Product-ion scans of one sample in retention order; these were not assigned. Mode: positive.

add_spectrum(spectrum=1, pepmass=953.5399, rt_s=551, mz_values=[879.4744, 823.4153, 733.4283, 732.4043, 731.4200, 730.2878, 729.2943, 711.2762, 676.3529, 675.3492, 622.3063, 621.2980, 620.3047, 619.2905, 565.2311, 564.2280, 563.2333, 415.1776, 406.2064, 267.1285, 205.1242, 163.1105], intensity_values=[7, 6, 9, 18, 60, 7, 9, 10, 32, 60, 8, 21, 29, 58, 16, 41, 100, 23, 6, 7, 11, 31])

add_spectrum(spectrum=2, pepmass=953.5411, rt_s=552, mz_values=[890.5957, 767.3372, 733.4150, 732.4130, 731.4133, 729.3021, 711.2831, 676.3649, 675.3536, 621.3027, 620.2924, 619.2929, 579.3236, 565.2526, 564.2385, 563.2341, 473.2340, 415.1766, 205.1152, 163.1418, 163.1104, 149.0604], intensity_values=[12, 13, 13, 33, 59, 22, 28, 14, 56, 18, 27, 60, 11, 13, 50, 100, 11, 48, 14, 18, 37, 17])

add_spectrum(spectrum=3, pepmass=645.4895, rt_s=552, mz_values=[518.3382, 499.3976, 490.3481, 469.3483, 406.2149, 397.2935, 378.2278, 338.2326, 337.2358, 332.2158, 310.2105, 309.2027, 286.1449, 266.1748, 265.1784, 245.1180, 237.1415, 209.1488, 194.1171, 193.1213, 178.0937, 177.0883], intensity_values=[3, 4, 4, 11, 7, 4, 14, 12, 13, 4, 4, 20, 8, 4, 13, 6, 6, 3, 5, 27, 4, 100])

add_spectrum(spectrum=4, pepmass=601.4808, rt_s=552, mz_values=[601.4835, 559.0244, 558.3828, 488.3072, 471.2159, 422.0302, 348.3062, 337.2473, 320.2150, 319.2829, 311.1962, 303.2386, 292.9805, 198.9839, 180.9758, 177.0877, 164.9864, 161.1271, 150.0651], intensity_values=[100, 8, 5, 7, 7, 9, 6, 7, 9, 7, 11, 4, 8, 8, 7, 11, 11, 14, 11])

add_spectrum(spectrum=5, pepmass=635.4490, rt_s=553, mz_values=[635.4567, 633.4375, 619.8818, 525.3254, 524.3300, 523.3262, 522.3062, 521.3140, 521.2709, 470.1977, 449.2301, 411.2173, 404.2675, 391.2919, 272.0551, 264.0051, 263.1679, 233.1530, 173.0930, 171.1014, 105.0685, 101.0685], intensity_values=[100, 35, 3, 2, 10, 12, 2, 16, 3, 2, 3, 2, 2, 2, 2, 3, 2, 2, 2, 2, 4, 2])

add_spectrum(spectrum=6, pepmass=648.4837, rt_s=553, mz_values=[648.4901, 646.2559, 407.2345, 406.2191, 379.2339, 378.2325, 360.2129, 350.1606, 337.2306, 332.2181, 322.1685, 309.2136, 305.1494, 304.1539, 286.1435, 276.1573, 258.1455, 245.1150, 217.1262, 193.1212, 190.1207, 177.0880], intensity_values=[58, 31, 19, 50, 41, 72, 21, 20, 34, 31, 15, 17, 15, 86, 100, 16, 16, 36, 17, 22, 48, 89])

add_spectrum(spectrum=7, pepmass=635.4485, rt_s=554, mz_values=[635.4504, 633.4368, 633.2383, 577.3569, 524.3314, 523.3193, 522.3084, 521.3080, 467.2597, 465.3634, 422.8068, 411.1940, 353.0963, 335.2623, 335.1146, 307.1054, 275.0779, 254.1132, 247.1571, 205.0848, 178.1165, 151.1133], intensity_values=[100, 40, 2, 3, 9, 28, 2, 13, 4, 3, 2, 3, 4, 2, 3, 2, 3, 3, 4, 2, 3, 3])

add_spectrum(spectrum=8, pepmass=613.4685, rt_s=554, mz_values=[611.4271, 470.3485, 469.3509, 337.2534, 337.2311, 309.1959, 297.1455, 241.0682, 239.0540, 223.0611, 222.0479, 221.0435, 198.0772, 197.0779, 196.0685, 195.0639, 193.1199, 180.0376, 177.0873, 177.0592, 169.0891, 169.0471], intensity_values=[16, 12, 10, 17, 13, 14, 12, 55, 21, 37, 29, 66, 15, 30, 12, 40, 24, 14, 100, 16, 10, 23])

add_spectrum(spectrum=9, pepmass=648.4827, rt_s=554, mz_values=[648.4777, 462.2931, 434.2811, 407.2220, 406.2174, 378.2267, 360.2169, 350.1601, 350.1375, 332.2196, 322.1675, 304.1554, 287.1451, 286.1434, 276.1598, 263.1264, 245.1113, 227.1231, 226.1209, 190.1236, 189.1171, 177.0929], intensity_values=[35, 19, 16, 19, 38, 91, 14, 17, 15, 32, 39, 68, 21, 100, 35, 20, 24, 15, 28, 71, 14, 29])

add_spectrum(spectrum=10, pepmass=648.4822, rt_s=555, mz_values=[490.3607, 462.2917, 434.2880, 407.2119, 406.2254, 379.2289, 378.2273, 350.1599, 332.2181, 322.1607, 319.1975, 305.1547, 304.1560, 287.1486, 286.1428, 276.1623, 258.1467, 245.1145, 226.1254, 193.1187, 190.1218, 188.1079], intensity_values=[17, 12, 14, 10, 52, 17, 100, 15, 21, 34, 11, 19, 65, 24, 99, 12, 11, 13, 25, 17, 29, 20])

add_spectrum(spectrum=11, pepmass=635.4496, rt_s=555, mz_values=[635.4529, 633.4284, 632.4807, 577.3517, 574.4382, 535.3922, 524.3103, 523.3204, 522.3032, 521.3117, 478.3299, 469.2065, 411.1970, 410.1833, 381.3344, 335.1078, 314.9624, 304.2219, 239.0497, 229.1568, 211.1260, 149.1365], intensity_values=[100, 47, 5, 7, 5, 4, 8, 15, 7, 35, 5, 5, 5, 6, 5, 5, 5, 6, 6, 5, 5, 7])

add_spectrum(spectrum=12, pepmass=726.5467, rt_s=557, mz_values=[666.5291, 618.4114, 616.3878, 555.4202, 554.4017, 470.3528, 452.3351, 358.2293, 341.2187, 340.2163, 330.2382, 321.1866, 312.2174, 294.1966, 247.1513, 228.0876, 223.0995, 206.1874, 200.0900, 183.0659, 182.0739, 146.0436], intensity_values=[40, 25, 20, 25, 36, 20, 57, 38, 36, 31, 25, 19, 44, 19, 36, 100, 24, 25, 23, 23, 33, 19])

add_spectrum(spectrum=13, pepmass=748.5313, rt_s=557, mz_values=[748.5300, 689.5403, 689.4908, 688.5545, 688.5107, 666.5319, 636.4152, 576.3967, 533.3604, 507.3420, 500.4924, 402.1791, 341.2135, 340.2043, 312.2151, 284.1506, 244.1332, 228.0874, 192.1027, 184.0714, 182.0757, 98.0583], intensity_values=[100, 12, 15, 22, 25, 11, 24, 13, 12, 10, 9, 9, 11, 20, 16, 9, 9, 14, 10, 9, 11, 12])

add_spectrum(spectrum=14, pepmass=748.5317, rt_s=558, mz_values=[748.5295, 745.5474, 689.5117, 688.4999, 606.5479, 605.5627, 504.3050, 443.2793, 442.2683, 406.2974, 340.2055, 318.0941, 313.1992, 312.2072, 306.1768, 277.8274, 273.9065, 260.1342, 246.0925, 211.0560, 184.0697, 115.0798], intensity_values=[100, 28, 25, 38, 29, 17, 19, 21, 17, 26, 18, 17, 18, 19, 20, 18, 19, 17, 17, 21, 30, 32])

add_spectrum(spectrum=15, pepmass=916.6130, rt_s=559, mz_values=[916.6123, 860.4359, 857.5830, 856.6396, 856.5820, 805.4886, 778.5856, 640.4449, 630.3144, 625.4247, 617.5142, 573.3873, 522.1412, 449.1897, 398.1884, 380.1862, 342.1576, 297.1756, 291.1864, 279.2299, 223.1315, 182.1017], intensity_values=[100, 10, 14, 14, 21, 9, 44, 11, 10, 10, 9, 21, 12, 9, 9, 10, 9, 9, 12, 11, 9, 10])

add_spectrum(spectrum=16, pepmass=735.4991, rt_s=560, mz_values=[735.5076, 733.5247, 733.4958, 733.4471, 732.5584, 732.5169, 671.5018, 623.3793, 621.3620, 573.5040, 569.2563, 563.3795, 328.2294, 300.1160, 276.2616, 251.2009, 240.0917, 239.0907, 193.1068, 164.0051, 149.0996, 133.0980], intensity_values=[100, 15, 15, 11, 12, 12, 11, 17, 10, 12, 16, 12, 12, 10, 17, 11, 19, 96, 12, 11, 10, 10])

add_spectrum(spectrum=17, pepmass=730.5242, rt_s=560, mz_values=[730.5140, 728.4864, 727.4761, 619.4133, 589.5181, 477.3283, 392.2811, 391.2820, 298.1197, 294.1331, 287.1218, 267.1410, 266.1471, 264.2488, 239.0786, 237.1590, 237.0774, 228.1408, 219.1760, 189.1625, 189.1089, 137.1286], intensity_values=[100, 38, 13, 16, 21, 39, 19, 67, 14, 32, 16, 15, 17, 12, 13, 12, 26, 12, 12, 13, 13, 14])

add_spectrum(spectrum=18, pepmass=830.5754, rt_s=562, mz_values=[830.5740, 828.5530, 772.5444, 771.5601, 770.5428, 756.4973, 719.4528, 718.4528, 710.5164, 658.4208, 599.5030, 575.5031, 350.1570, 334.1588, 332.1443, 295.1174, 288.1556, 272.1553, 261.1682, 242.1506, 236.0259, 175.1536], intensity_values=[100, 9, 3, 13, 13, 4, 4, 3, 3, 4, 5, 5, 3, 17, 6, 5, 4, 3, 4, 4, 13, 3])

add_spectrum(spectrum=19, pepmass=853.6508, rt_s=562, mz_values=[851.5476, 577.4254, 575.5209, 355.0680, 352.1740, 350.1602, 335.1729, 334.1647, 333.1586, 332.1411, 321.0942, 306.1628, 304.1375, 295.1791, 288.1577, 287.1251, 273.1992, 259.9305, 231.1517, 218.1079, 175.1344, 101.0583], intensity_values=[12, 14, 12, 14, 94, 14, 30, 100, 16, 17, 11, 15, 12, 12, 30, 12, 12, 12, 11, 12, 29, 13])

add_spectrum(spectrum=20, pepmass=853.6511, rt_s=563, mz_values=[853.6602, 738.4545, 585.5243, 465.3026, 464.2543, 454.3250, 446.2554, 444.1961, 373.0905, 355.0739, 353.1718, 352.1757, 352.1459, 350.1217, 335.1642, 334.1647, 307.1759, 290.1563, 290.1324, 261.1619, 231.1417, 175.1334], intensity_values=[30, 12, 13, 18, 15, 12, 13, 12, 13, 13, 35, 26, 13, 12, 13, 100, 13, 13, 13, 13, 12, 16])

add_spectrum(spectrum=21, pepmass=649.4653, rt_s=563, mz_values=[649.4638, 647.4547, 591.4597, 590.4582, 589.4481, 538.3354, 537.3418, 536.3395, 535.3243, 478.3201, 425.2162, 379.2273, 365.1902, 313.0892, 305.1768, 304.1540, 294.1346, 214.0870, 213.0757, 195.0623, 194.1312, 167.0720], intensity_values=[100, 17, 4, 4, 4, 3, 17, 6, 5, 8, 5, 4, 7, 3, 4, 5, 9, 6, 16, 10, 3, 4])

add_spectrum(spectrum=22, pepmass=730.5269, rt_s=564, mz_values=[730.5259, 667.5187, 666.5235, 589.5465, 558.3588, 554.4150, 478.3239, 477.3162, 425.2859, 392.2921, 391.2798, 382.2179, 364.2564, 323.2137, 294.1335, 294.1025, 293.1716, 250.1416, 231.2035, 147.0834, 139.0804, 136.0790], intensity_values=[100, 33, 18, 22, 20, 25, 48, 74, 17, 19, 56, 24, 17, 29, 68, 20, 39, 83, 20, 17, 17, 16])

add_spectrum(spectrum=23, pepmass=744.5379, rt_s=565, mz_values=[744.5403, 742.5239, 741.5068, 685.5149, 684.5256, 633.4068, 632.4016, 630.3976, 605.5328, 603.5436, 573.3998, 572.4046, 553.5590, 460.2715, 430.0544, 334.1584, 308.1501, 306.1700, 305.1835, 280.1550, 239.1874, 153.0549], intensity_values=[100, 22, 6, 12, 20, 4, 12, 7, 5, 4, 5, 10, 4, 5, 4, 5, 11, 5, 7, 4, 4, 4])

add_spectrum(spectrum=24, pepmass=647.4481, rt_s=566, mz_values=[647.4484, 589.4377, 588.4321, 587.4310, 536.3221, 535.3187, 477.3144, 475.3017, 474.2933, 423.1920, 391.2772, 363.1767, 281.2074, 279.1504, 235.1643, 213.0721, 212.0631, 211.0588, 194.1242, 167.0701, 141.0681, 121.0645], intensity_values=[100, 13, 9, 19, 16, 17, 5, 35, 6, 11, 10, 16, 5, 8, 6, 13, 7, 34, 6, 11, 5, 5])

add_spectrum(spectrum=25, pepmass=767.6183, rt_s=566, mz_values=[767.6196, 706.6458, 659.4330, 627.5110, 603.5235, 569.4404, 391.2876, 327.0840, 321.2470, 308.1504, 290.1469, 285.1337, 280.1505, 251.0846, 250.1466, 221.1206, 217.1047, 195.0060, 184.0712, 177.0838, 157.1235, 151.1109], intensity_values=[14, 28, 15, 15, 12, 11, 15, 15, 14, 100, 14, 14, 23, 11, 15, 13, 24, 12, 26, 11, 16, 18])

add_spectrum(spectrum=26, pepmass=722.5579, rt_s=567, mz_values=[593.3847, 326.1551, 309.1500, 308.1497, 308.1008, 306.1326, 290.1411, 280.1514, 272.1332, 269.0967, 266.1415, 262.1414, 260.1191, 251.0880, 245.1273, 244.1297, 234.1476, 216.1352, 205.0844, 198.1176, 173.0762, 151.0336], intensity_values=[12, 16, 44, 100, 9, 14, 20, 16, 9, 10, 12, 25, 15, 12, 9, 30, 15, 23, 10, 11, 10, 16])

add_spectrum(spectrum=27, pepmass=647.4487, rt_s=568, mz_values=[647.4493, 590.4606, 589.4260, 588.4370, 587.4207, 536.3306, 535.3212, 477.3260, 476.3032, 475.3043, 474.2898, 424.2014, 363.1871, 304.1934, 304.1550, 286.1583, 213.0720, 211.0586, 208.1301, 194.1303, 165.0576, 149.0608], intensity_values=[100, 5, 6, 9, 6, 17, 30, 6, 12, 11, 5, 7, 11, 5, 6, 6, 7, 25, 7, 7, 5, 5])

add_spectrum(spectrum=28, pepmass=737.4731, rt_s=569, mz_values=[737.4821, 735.4836, 735.4411, 627.4429, 600.5078, 599.5045, 575.4349, 575.3746, 345.1876, 333.1630, 309.1494, 308.1469, 306.1346, 290.1413, 263.2430, 263.1603, 262.1399, 251.1412, 173.1361, 164.0090, 153.1264, 149.1283], intensity_values=[100, 2, 4, 1, 1, 2, 6, 2, 1, 1, 4, 8, 3, 2, 2, 2, 2, 2, 2, 3, 2, 2])

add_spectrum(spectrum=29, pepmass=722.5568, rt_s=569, mz_values=[568.4951, 453.2227, 310.1544, 309.1529, 308.1530, 306.1292, 291.1453, 290.1369, 288.1221, 280.1600, 273.2614, 262.1433, 251.0937, 244.1342, 235.1426, 234.1624, 218.1526, 217.1201, 216.1402, 205.0835, 152.1015, 135.0797], intensity_values=[8, 9, 8, 15, 100, 9, 9, 61, 9, 23, 8, 35, 57, 35, 9, 17, 19, 12, 19, 9, 9, 14])

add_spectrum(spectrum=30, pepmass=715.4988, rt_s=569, mz_values=[575.4907, 574.4922, 573.6181, 573.4855, 491.2575, 467.3121, 363.1910, 345.1854, 338.2702, 327.2305, 311.2507, 287.1829, 284.2607, 281.1701, 255.2076, 174.1339, 173.1307, 161.1322, 141.0812, 136.0489, 111.0831, 109.1002], intensity_values=[13, 16, 6, 28, 7, 5, 10, 8, 5, 46, 6, 6, 6, 6, 21, 11, 100, 6, 6, 7, 6, 7])

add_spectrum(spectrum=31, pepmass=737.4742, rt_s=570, mz_values=[737.4753, 735.4780, 600.5013, 599.5035, 575.4282, 573.4838, 391.2620, 345.1901, 325.3046, 308.1438, 306.1310, 300.2928, 280.1497, 279.1286, 263.2025, 262.1244, 261.2224, 244.1361, 234.2233, 201.1661, 173.1302, 161.0543], intensity_values=[100, 2, 4, 7, 9, 4, 2, 2, 2, 11, 3, 3, 2, 2, 3, 2, 2, 3, 2, 2, 2, 2])

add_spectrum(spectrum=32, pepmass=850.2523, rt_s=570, mz_values=[575.4929, 445.1284, 431.0869, 430.0902, 429.0889, 372.1114, 371.1008, 360.0369, 359.0258, 357.0695, 356.0745, 355.0697, 341.0204, 299.0634, 285.0026, 281.0499, 266.9975, 239.0979, 224.0631, 223.0636, 167.0576, 124.0858], intensity_values=[13, 17, 18, 15, 24, 10, 35, 10, 24, 22, 28, 100, 26, 30, 10, 16, 8, 9, 10, 40, 9, 9])

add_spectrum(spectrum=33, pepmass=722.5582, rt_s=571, mz_values=[609.3859, 385.2029, 309.1538, 309.1203, 308.1945, 308.1467, 291.1436, 290.1445, 288.1118, 280.1560, 274.2115, 272.1359, 263.0561, 262.1444, 235.1335, 234.1508, 218.1515, 216.1384, 191.0452, 182.0864, 161.0648, 137.0601], intensity_values=[9, 7, 17, 7, 8, 100, 13, 27, 8, 17, 8, 7, 7, 17, 10, 14, 13, 11, 8, 11, 8, 7])

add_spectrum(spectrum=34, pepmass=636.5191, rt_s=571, mz_values=[310.3044, 282.1381, 280.1187, 265.1284, 264.1240, 263.1139, 262.1066, 236.1274, 234.1145, 220.1007, 218.1183, 216.1059, 193.0836, 192.1381, 191.1217, 190.1232, 190.0821, 179.1229, 175.0734, 165.1271, 163.1132, 151.1104], intensity_values=[7, 7, 7, 26, 100, 15, 52, 7, 7, 28, 15, 18, 6, 34, 6, 19, 6, 8, 9, 7, 13, 6])

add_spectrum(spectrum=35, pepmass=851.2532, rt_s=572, mz_values=[849.5677, 575.4965, 498.4792, 371.0941, 361.0251, 360.0298, 359.0281, 357.0656, 357.0271, 356.0622, 355.0682, 342.0176, 341.0063, 285.0147, 281.0482, 280.9991, 280.0297, 275.1123, 225.0385, 223.0631, 217.1044, 95.0451], intensity_values=[18, 19, 14, 42, 14, 31, 15, 26, 14, 27, 64, 14, 19, 15, 20, 16, 19, 14, 23, 15, 100, 13])

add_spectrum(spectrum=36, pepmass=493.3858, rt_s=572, mz_values=[493.3857, 491.3890, 450.3579, 415.2366, 408.8342, 383.2534, 382.2637, 381.2602, 379.7753, 319.8007, 318.7885, 307.7893, 302.9598, 290.7995, 287.8266, 270.1301, 269.1357, 261.1056, 223.1335, 188.1510, 165.9764, 161.1024], intensity_values=[100, 3, 2, 3, 4, 3, 19, 81, 4, 3, 3, 8, 2, 3, 2, 3, 22, 2, 5, 3, 4, 5])

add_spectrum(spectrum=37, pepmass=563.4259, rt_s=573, mz_values=[563.4277, 561.3773, 561.3207, 531.4379, 451.2902, 449.2875, 395.1366, 310.3047, 309.1724, 291.1707, 282.2816, 269.1308, 260.2090, 207.1749, 173.0823, 167.1117, 150.1315, 148.1174, 137.0915, 123.0939, 110.1017, 95.0596], intensity_values=[100, 10, 16, 7, 17, 9, 9, 19, 7, 6, 10, 7, 6, 10, 9, 7, 11, 7, 9, 8, 7, 6])

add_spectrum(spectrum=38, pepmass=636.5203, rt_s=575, mz_values=[579.3632, 453.2112, 310.3075, 265.1259, 264.1241, 264.0835, 262.1066, 236.1267, 235.0951, 220.0972, 218.1170, 207.0602, 193.0844, 192.1392, 191.1230, 190.1835, 190.1209, 189.0563, 181.1214, 162.1261, 150.1171, 150.0948], intensity_values=[13, 30, 13, 26, 100, 10, 14, 57, 10, 12, 21, 13, 10, 56, 15, 10, 43, 11, 12, 12, 10, 28])

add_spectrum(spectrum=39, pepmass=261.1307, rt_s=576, mz_values=[215.8903, 215.1464, 184.0991, 176.8625, 167.8674, 119.0833, 109.1004], intensity_values=[72, 24, 100, 66, 62, 49, 86])

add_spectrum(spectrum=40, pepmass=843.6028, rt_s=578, mz_values=[843.6064, 841.1739, 786.5433, 785.5900, 783.5885, 763.0515, 762.6136, 602.4162, 600.5058, 599.5046, 576.4221, 563.2443, 473.3340, 346.1538, 323.1681, 302.1598, 278.1386, 276.1168, 205.0157, 193.1405, 179.1034, 109.0724], intensity_values=[100, 7, 10, 8, 9, 8, 9, 7, 7, 17, 8, 10, 7, 8, 8, 10, 7, 7, 7, 7, 9, 10])

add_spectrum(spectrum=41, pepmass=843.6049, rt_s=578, mz_values=[843.6032, 784.5980, 784.4755, 783.9852, 783.5797, 732.4868, 731.5189, 731.4892, 671.4693, 649.4655, 599.5128, 579.4440, 537.3613, 469.3212, 407.2935, 387.0081, 341.0091, 335.2136, 301.1434, 255.8958, 237.1081, 194.0489], intensity_values=[100, 6, 8, 6, 31, 9, 10, 10, 12, 6, 6, 8, 8, 9, 8, 8, 8, 6, 6, 6, 10, 7])

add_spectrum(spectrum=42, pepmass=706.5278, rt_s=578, mz_values=[706.5259, 703.4980, 595.4078, 594.3906, 551.4088, 550.4092, 548.4120, 439.2827, 437.2341, 436.2632, 425.3175, 338.2322, 337.2314, 316.1788, 270.8188, 265.1784, 233.1152, 217.1099, 198.8224, 193.1216, 177.1696, 177.0878], intensity_values=[100, 19, 20, 31, 17, 29, 17, 22, 16, 37, 27, 40, 100, 17, 18, 42, 16, 17, 18, 20, 20, 46])

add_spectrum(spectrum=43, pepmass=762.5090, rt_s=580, mz_values=[762.5163, 760.4806, 720.4641, 719.4579, 706.6321, 622.4934, 621.4814, 599.5027, 575.5028, 440.2192, 352.0690, 325.1254, 241.1952, 235.1638, 219.1119, 186.0782, 185.0807, 184.0732, 164.0094, 133.1047, 120.9663, 106.0743], intensity_values=[53, 20, 29, 37, 27, 39, 100, 50, 21, 20, 25, 20, 17, 19, 26, 22, 24, 54, 66, 24, 82, 22])

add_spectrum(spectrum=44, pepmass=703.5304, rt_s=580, mz_values=[661.5417, 494.2345, 448.3003, 444.3492, 409.3142, 409.2871, 401.2704, 382.2196, 372.0844, 338.2350, 337.2320, 309.2567, 306.1258, 266.1841, 265.1830, 229.0859, 224.0714, 193.1198, 184.1047, 178.0910, 177.0876, 163.1486], intensity_values=[13, 14, 12, 12, 17, 18, 13, 32, 16, 18, 47, 30, 12, 19, 53, 12, 12, 41, 17, 14, 100, 18])

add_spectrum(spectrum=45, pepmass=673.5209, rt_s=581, mz_values=[629.3724, 575.4964, 498.3854, 497.3809, 425.3295, 409.2889, 353.2702, 338.2415, 337.2338, 281.2235, 266.1787, 265.1755, 250.1571, 209.1448, 194.1204, 193.1177, 184.0687, 179.1027, 178.0864, 177.0879, 177.0031, 163.0725], intensity_values=[2, 4, 2, 6, 3, 1, 3, 4, 36, 2, 3, 25, 2, 1, 2, 33, 2, 2, 3, 100, 2, 2])

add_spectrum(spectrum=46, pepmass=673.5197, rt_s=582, mz_values=[671.5049, 575.4946, 499.3925, 497.3838, 446.2517, 425.3204, 354.2756, 353.2700, 338.2391, 337.2351, 331.0830, 266.1815, 265.1817, 265.1095, 261.2324, 249.1489, 193.1202, 191.1133, 178.0889, 177.0881, 153.1047, 150.1348], intensity_values=[4, 2, 3, 11, 2, 10, 4, 3, 12, 29, 3, 6, 14, 2, 2, 4, 31, 3, 12, 100, 3, 3])

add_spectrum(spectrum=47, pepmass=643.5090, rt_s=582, mz_values=[583.0000, 499.3747, 498.3743, 497.3818, 409.2876, 353.2634, 339.2457, 338.2366, 337.2348, 265.1733, 251.1562, 249.1309, 209.1470, 208.1388, 194.1193, 193.1189, 179.1063, 178.0919, 177.0876, 170.0536, 163.0760, 138.0517], intensity_values=[2, 3, 12, 20, 2, 2, 2, 7, 46, 11, 3, 3, 5, 2, 8, 60, 4, 5, 100, 2, 2, 2])

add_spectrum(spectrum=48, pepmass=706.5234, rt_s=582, mz_values=[605.3793, 604.4666, 594.4003, 538.4333, 535.0570, 515.0236, 493.3382, 483.2841, 477.3260, 469.3082, 438.2913, 362.1955, 328.1796, 309.0622, 306.1251, 267.2668, 241.0409, 217.1080, 201.0251, 194.1243, 191.1768, 140.1748], intensity_values=[50, 79, 100, 47, 60, 55, 57, 61, 50, 45, 66, 66, 61, 47, 51, 65, 49, 45, 52, 49, 56, 65])

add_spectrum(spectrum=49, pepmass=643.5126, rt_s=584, mz_values=[641.5173, 640.4684, 497.3797, 364.3398, 353.2662, 338.2246, 337.2316, 265.0448, 249.1457, 235.1707, 228.0899, 194.1198, 193.1213, 191.1055, 179.1226, 179.0997, 178.0901, 177.1373, 177.0876, 177.0304, 164.0689, 137.0766], intensity_values=[3, 3, 16, 3, 9, 7, 56, 4, 4, 3, 3, 9, 45, 7, 4, 11, 17, 3, 100, 3, 5, 4])

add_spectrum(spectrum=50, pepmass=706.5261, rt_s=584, mz_values=[706.5272, 691.7993, 604.6248, 594.4104, 503.2819, 482.2822, 474.3644, 474.3261, 437.2764, 390.1881, 362.1963, 355.1455, 346.2046, 334.1319, 267.1960, 240.1754, 227.1042, 216.1457, 185.1006, 177.0937, 172.9894, 147.0821], intensity_values=[100, 22, 16, 28, 12, 13, 11, 19, 12, 14, 18, 18, 16, 28, 16, 17, 19, 15, 12, 17, 17, 16])

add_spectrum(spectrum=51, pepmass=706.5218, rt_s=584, mz_values=[706.5257, 702.4370, 663.4487, 606.1385, 595.4244, 594.4002, 548.4008, 494.3507, 482.2764, 467.2401, 335.1705, 334.2046, 332.2847, 276.2018, 261.1396, 255.1918, 247.0656, 242.1206, 181.1158, 148.0529, 147.0836, 108.0914], intensity_values=[100, 22, 17, 14, 22, 51, 19, 27, 23, 13, 23, 17, 15, 17, 15, 16, 17, 14, 19, 14, 16, 18])

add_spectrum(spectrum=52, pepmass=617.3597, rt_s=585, mz_values=[595.2108, 569.3010, 558.0263, 540.0142, 478.0121, 477.2912, 433.1748, 353.1374, 351.1295, 338.1320, 336.1165, 335.1568, 334.1199, 333.1237, 321.1068, 317.0835, 311.1295, 291.1343, 250.2238, 220.1807, 219.1777, 203.1461], intensity_values=[12, 14, 18, 33, 10, 9, 10, 9, 53, 12, 15, 9, 10, 27, 12, 12, 11, 15, 10, 44, 100, 9])

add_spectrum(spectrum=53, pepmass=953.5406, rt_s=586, mz_values=[823.4094, 767.3191, 733.4232, 732.4503, 731.4094, 730.2853, 729.2860, 711.2496, 677.3680, 676.4041, 676.3494, 676.2692, 675.3483, 620.2967, 620.2295, 619.2968, 564.2339, 563.2308, 563.1686, 471.2299, 415.1726, 107.0549], intensity_values=[6, 6, 14, 12, 35, 10, 9, 6, 8, 9, 10, 10, 34, 34, 6, 55, 24, 100, 18, 7, 9, 6])

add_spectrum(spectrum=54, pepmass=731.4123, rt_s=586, mz_values=[731.4188, 593.5952, 589.5394, 569.3032, 563.2378, 563.1860, 521.3508, 409.2775, 392.1637, 391.2607, 318.2469, 251.1032, 245.1555, 227.1433, 205.1260, 201.0916, 171.0798, 163.1150, 149.0667, 147.0829, 109.0603, 107.0218], intensity_values=[74, 19, 26, 27, 16, 19, 14, 15, 14, 43, 16, 14, 15, 15, 51, 15, 20, 100, 17, 20, 21, 20])

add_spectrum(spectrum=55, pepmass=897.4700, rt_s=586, mz_values=[731.4072, 731.3575, 729.3116, 711.2886, 677.3708, 676.3615, 675.4161, 675.3495, 620.2864, 619.2881, 564.2230, 563.2213, 416.1957, 415.1731, 240.0932, 231.0989, 220.2096, 219.0688, 205.1139, 163.1110, 119.0516, 107.0471], intensity_values=[7, 5, 4, 6, 7, 12, 4, 32, 16, 54, 21, 100, 6, 14, 5, 5, 5, 6, 8, 36, 5, 30])

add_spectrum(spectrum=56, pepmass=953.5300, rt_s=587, mz_values=[732.4278, 731.4300, 729.2432, 711.2513, 676.3462, 675.3474, 621.3042, 620.3002, 619.2882, 619.2357, 564.2397, 563.2328, 527.1812, 445.1273, 416.1817, 370.1750, 249.1053, 217.1234, 205.1190, 164.1280, 163.1084, 149.0609], intensity_values=[21, 20, 9, 11, 16, 56, 10, 26, 40, 15, 37, 100, 9, 10, 10, 10, 8, 8, 9, 14, 22, 8])

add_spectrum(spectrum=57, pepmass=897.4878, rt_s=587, mz_values=[731.4202, 711.2579, 677.3746, 676.3518, 675.3558, 675.3292, 620.2991, 619.2846, 564.2203, 563.2169, 513.2487, 472.2347, 471.2253, 458.1807, 457.1847, 416.1721, 415.2223, 415.1773, 333.1535, 205.1164, 163.1133, 149.0625], intensity_values=[7, 15, 9, 17, 26, 23, 37, 63, 37, 100, 7, 7, 8, 8, 7, 7, 8, 20, 7, 16, 23, 14])

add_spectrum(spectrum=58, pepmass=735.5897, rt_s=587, mz_values=[735.5842, 732.4504, 652.5292, 651.5457, 577.4561, 539.4043, 522.3959, 521.3964, 427.2574, 410.2686, 409.2731, 393.2511, 392.2596, 391.2566, 381.2769, 335.2700, 297.1504, 279.1263, 251.1405, 233.1175, 223.1296, 192.1122], intensity_values=[46, 18, 31, 26, 13, 38, 24, 40, 8, 10, 32, 8, 72, 100, 12, 9, 8, 42, 15, 14, 9, 8])

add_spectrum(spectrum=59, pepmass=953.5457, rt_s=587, mz_values=[732.4203, 731.4021, 711.1895, 677.3309, 676.3650, 675.3477, 621.2948, 620.3030, 619.2874, 565.2292, 564.2206, 564.1813, 563.2234, 563.1638, 561.8264, 553.9967, 527.3084, 473.2444, 416.1501, 415.1837, 205.1158, 163.1110], intensity_values=[16, 20, 7, 8, 14, 24, 10, 30, 54, 12, 26, 9, 100, 32, 9, 7, 10, 7, 9, 22, 16, 37])

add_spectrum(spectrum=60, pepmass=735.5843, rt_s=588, mz_values=[735.5800, 733.4757, 732.4178, 651.5447, 624.4648, 623.4555, 539.4044, 523.4024, 522.4041, 521.3940, 476.3777, 465.3298, 409.2743, 392.2641, 391.2593, 363.2477, 297.1465, 280.1447, 279.1331, 234.1312, 233.1237, 163.1103], intensity_values=[18, 5, 8, 22, 7, 8, 12, 7, 7, 23, 7, 5, 19, 11, 100, 8, 9, 6, 25, 6, 6, 11])

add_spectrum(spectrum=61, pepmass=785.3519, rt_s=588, mz_values=[782.2230, 736.6229, 711.2918, 620.2787, 619.2949, 574.5014, 564.2371, 563.2220, 563.1550, 505.3230, 415.1849, 393.2726, 392.2747, 391.2497, 301.0486, 297.1139, 280.1261, 279.1336, 219.1711, 184.0721, 149.0577, 107.0506], intensity_values=[11, 12, 13, 14, 32, 14, 56, 100, 12, 11, 33, 13, 11, 18, 11, 11, 14, 13, 32, 66, 13, 61])

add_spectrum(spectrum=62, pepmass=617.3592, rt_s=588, mz_values=[615.5400, 589.8020, 569.2842, 558.0123, 539.9913, 478.7295, 355.1045, 352.1242, 351.1185, 338.1197, 336.1180, 333.1076, 317.0825, 308.3407, 301.0488, 289.1202, 233.1866, 220.1766, 219.1738, 217.0334, 203.1020, 163.1089], intensity_values=[6, 7, 19, 10, 20, 7, 7, 10, 24, 7, 16, 15, 8, 8, 9, 6, 7, 8, 100, 8, 7, 6])

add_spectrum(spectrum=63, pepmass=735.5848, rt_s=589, mz_values=[733.4131, 732.4543, 732.4018, 599.5095, 578.4634, 523.4438, 521.3843, 466.3388, 410.2788, 392.2656, 391.2593, 363.2623, 335.2585, 279.1933, 279.1378, 251.1370, 234.1002, 167.1501, 164.1192, 163.1117, 163.0900, 108.0872], intensity_values=[23, 9, 22, 14, 10, 10, 26, 11, 11, 19, 100, 10, 10, 16, 34, 14, 10, 12, 18, 37, 13, 14])

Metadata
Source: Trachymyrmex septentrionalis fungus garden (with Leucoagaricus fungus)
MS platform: maXis
Run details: setting: Georgia (colony collection site); latitude and longitude as deposited: 33.08 N, 81.77 W; method: UPLC C18 reversed phase, maXis Q-TOF, ESI positive; health: healthy; extract: dichloromethane-methanol 2:1; material: fungus garden
Project: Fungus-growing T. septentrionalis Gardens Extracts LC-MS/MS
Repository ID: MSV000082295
